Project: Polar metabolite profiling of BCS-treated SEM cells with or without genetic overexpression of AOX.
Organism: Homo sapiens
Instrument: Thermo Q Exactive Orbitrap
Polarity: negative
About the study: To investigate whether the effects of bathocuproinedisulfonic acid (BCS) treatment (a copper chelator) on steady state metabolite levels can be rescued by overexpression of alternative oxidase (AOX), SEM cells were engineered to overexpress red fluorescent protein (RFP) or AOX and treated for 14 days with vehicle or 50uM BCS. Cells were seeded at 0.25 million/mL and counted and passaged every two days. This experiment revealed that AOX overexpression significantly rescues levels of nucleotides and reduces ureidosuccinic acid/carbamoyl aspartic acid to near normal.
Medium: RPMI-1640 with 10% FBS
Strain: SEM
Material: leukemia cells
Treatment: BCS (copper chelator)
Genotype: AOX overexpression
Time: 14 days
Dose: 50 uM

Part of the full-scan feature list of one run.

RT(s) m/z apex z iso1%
582 159.030 6.8e4 - -
582 112.040 6.8e4 - -
582 337.041 6.3e4 - -
582 197.913 5.5e4 - -
582 688.214 5.3e4 - -
582 235.061 4.9e4 - -
584 130.051 4.2e5 - -
584 136.040 2.4e5 - -
584 320.063 1.1e5 - -
584 156.030 8.1e4 - -
584 198.061 6.4e4 - -
584 193.008 5.8e4 - -
584 173.046 5.3e4 - -
584 220.147 5.1e4 - -
585 337.094 8.0e4 - -
585 154.027 6.7e5 - -
585 134.047 2.3e5 - -
585 137.024 1.1e5 - -
585 185.987 5.2e4 - -
585 223.046 5.0e4 - -
586 242.080 1.8e5 - -
587 121.029 8.6e5 1 8
587 168.043 8.0e5 - -
587 78.959 6.1e5 - -
587 122.985 3.9e5 - -
587 280.035 2.4e5 - -
587 218.035 1.9e5 - -
587 228.064 1.3e5 - -
587 95.962 1.3e5 - -
587 127.076 1.1e5 - -
587 226.049 9.2e4 - -
587 163.113 7.4e4 - -
587 174.089 7.4e4 - -
587 548.191 6.4e4 - -
587 427.125 5.4e4 - -
587 246.063 4.8e4 - -
588 306.985 1.0e6 1 13
588 351.057 7.0e5 - -
588 175.018 4.0e5 - -
588 364.991 3.9e5 - -
